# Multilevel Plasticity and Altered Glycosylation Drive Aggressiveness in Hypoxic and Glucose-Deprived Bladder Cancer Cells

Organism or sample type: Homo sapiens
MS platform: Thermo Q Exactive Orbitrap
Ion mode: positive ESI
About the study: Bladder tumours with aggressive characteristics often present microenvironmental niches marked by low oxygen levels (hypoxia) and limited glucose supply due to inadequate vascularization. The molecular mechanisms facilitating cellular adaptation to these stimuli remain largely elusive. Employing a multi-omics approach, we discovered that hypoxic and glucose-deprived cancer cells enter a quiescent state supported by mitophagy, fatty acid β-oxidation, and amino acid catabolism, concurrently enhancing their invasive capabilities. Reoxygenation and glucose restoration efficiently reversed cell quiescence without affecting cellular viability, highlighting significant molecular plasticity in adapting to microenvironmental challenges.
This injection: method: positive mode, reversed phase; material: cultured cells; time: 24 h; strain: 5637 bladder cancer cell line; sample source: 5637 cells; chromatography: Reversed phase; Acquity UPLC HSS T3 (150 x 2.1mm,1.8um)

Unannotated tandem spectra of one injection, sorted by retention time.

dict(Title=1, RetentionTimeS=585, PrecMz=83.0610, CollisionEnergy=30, peakList={51.0945: 18, 55.0551: 48, 59.2558: 18, 83.0613: 100})

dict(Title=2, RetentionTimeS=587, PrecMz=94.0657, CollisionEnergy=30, peakList={53.0394: 4, 71.0297: 2, 94.0657: 100})

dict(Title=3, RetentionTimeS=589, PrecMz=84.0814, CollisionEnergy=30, peakList={51.6083: 38, 53.0030: 47, 64.4751: 40, 65.5475: 40, 70.9014: 42, 73.8690: 47, 84.0816: 100})

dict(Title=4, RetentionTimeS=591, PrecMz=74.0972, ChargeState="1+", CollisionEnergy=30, peakList={74.0609: 37, 74.0972: 100})

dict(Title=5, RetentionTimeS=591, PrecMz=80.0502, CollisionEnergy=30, peakList={53.0394: 2, 61.0115: 2, 62.0148: 1, 63.9986: 4, 80.0502: 100})

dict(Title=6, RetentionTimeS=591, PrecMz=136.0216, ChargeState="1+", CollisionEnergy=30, peakList={109.0114: 2, 136.0218: 100})

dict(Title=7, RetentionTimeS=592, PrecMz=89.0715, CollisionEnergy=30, peakList={72.0452: 100, 89.0715: 7})

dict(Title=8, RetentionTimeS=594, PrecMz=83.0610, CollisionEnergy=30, peakList={55.0551: 100, 65.2226: 41, 83.0611: 82})

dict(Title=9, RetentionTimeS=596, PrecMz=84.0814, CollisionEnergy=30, peakList={65.0777: 77, 78.8578: 100})

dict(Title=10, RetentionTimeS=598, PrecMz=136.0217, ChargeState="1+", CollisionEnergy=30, peakList={109.0112: 2, 136.0218: 100})

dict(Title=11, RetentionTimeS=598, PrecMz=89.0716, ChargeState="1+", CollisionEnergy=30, peakList={72.0452: 100, 89.0716: 7})

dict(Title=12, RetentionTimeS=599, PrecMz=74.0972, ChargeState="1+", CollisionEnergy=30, peakList={74.0609: 38, 74.0972: 100})

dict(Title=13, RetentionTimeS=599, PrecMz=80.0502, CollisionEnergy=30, peakList={53.0395: 2, 61.0115: 1, 63.9986: 5, 80.0502: 100})

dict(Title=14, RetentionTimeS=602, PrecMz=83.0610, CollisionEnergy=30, peakList={50.8811: 15, 55.0551: 75, 70.8127: 16, 83.0610: 100})

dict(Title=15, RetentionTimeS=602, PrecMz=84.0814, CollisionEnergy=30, peakList={52.6733: 50, 56.4279: 43, 61.6216: 54, 84.0816: 100})

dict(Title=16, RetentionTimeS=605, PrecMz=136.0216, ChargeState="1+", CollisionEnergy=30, peakList={109.0111: 2, 136.0218: 100})

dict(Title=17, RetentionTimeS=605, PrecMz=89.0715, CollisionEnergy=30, peakList={72.0452: 100, 89.0717: 7})

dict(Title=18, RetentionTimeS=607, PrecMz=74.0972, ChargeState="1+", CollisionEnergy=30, peakList={58.0296: 1, 61.9161: 1, 74.0972: 100})

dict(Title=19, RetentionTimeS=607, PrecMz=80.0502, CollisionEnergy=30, peakList={53.0394: 2, 61.0115: 1, 63.9986: 6, 80.0502: 100})

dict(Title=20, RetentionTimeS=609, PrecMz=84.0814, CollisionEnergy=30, peakList={51.8914: 77, 54.8996: 79, 54.9545: 83, 69.5440: 84, 71.6006: 81, 84.0811: 100})

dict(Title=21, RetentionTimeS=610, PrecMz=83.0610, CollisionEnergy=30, peakList={51.9523: 22, 52.6747: 19, 55.0552: 100, 72.3186: 24, 83.0612: 47})

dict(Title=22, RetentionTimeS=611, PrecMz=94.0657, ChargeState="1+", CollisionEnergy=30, peakList={53.0394: 4, 94.0658: 100})

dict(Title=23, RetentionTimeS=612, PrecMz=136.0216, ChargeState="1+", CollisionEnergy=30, peakList={109.0114: 2, 136.0218: 100})

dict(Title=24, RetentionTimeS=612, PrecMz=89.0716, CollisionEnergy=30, peakList={72.0452: 100, 89.0716: 8})

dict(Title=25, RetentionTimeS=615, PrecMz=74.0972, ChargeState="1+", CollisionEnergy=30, peakList={56.0503: 1, 74.0972: 100})

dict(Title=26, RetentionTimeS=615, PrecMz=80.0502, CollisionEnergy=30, peakList={53.0394: 2, 63.9987: 4, 80.0502: 100})

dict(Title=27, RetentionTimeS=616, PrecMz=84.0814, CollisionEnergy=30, peakList={56.4958: 49, 60.5450: 52, 75.7076: 63, 84.0818: 100})

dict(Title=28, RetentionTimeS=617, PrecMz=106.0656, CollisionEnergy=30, peakList={56.8509: 2, 69.8530: 3, 78.3975: 2, 78.6084: 3, 81.4532: 3, 96.0453: 3, 106.0656: 100})

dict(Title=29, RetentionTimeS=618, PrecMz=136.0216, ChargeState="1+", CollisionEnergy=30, peakList={109.0112: 2, 136.0217: 100})

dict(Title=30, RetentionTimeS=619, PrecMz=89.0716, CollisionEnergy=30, peakList={72.0452: 100, 89.0716: 8})

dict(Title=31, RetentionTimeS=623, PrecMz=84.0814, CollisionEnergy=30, peakList={57.3949: 54, 62.5424: 72, 63.2230: 63, 72.3855: 65, 73.5784: 67, 84.0818: 100})

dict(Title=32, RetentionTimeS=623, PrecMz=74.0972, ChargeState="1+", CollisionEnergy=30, peakList={56.0504: 1, 74.0972: 100})

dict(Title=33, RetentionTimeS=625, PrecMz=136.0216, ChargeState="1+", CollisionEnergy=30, peakList={109.0111: 1, 136.0218: 100})

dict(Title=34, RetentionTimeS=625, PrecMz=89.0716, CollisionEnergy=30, peakList={72.0452: 100, 89.0716: 8})

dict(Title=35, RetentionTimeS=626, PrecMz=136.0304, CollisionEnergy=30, peakList={109.0112: 100})

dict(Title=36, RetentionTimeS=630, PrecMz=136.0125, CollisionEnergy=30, peakList={109.0111: 100})

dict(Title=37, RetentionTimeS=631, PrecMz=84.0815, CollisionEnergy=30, peakList={53.0204: 42, 68.0815: 52, 70.8375: 53, 84.0818: 100})

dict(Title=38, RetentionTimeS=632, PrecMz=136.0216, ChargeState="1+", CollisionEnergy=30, peakList={109.0114: 2, 136.0218: 100})

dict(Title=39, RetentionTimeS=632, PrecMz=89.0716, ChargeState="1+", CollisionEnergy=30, peakList={72.0452: 100, 89.0715: 7})

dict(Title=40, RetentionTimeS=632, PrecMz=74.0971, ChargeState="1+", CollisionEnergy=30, peakList={56.0503: 1, 57.0455: 1, 59.0738: 1, 74.0972: 100})
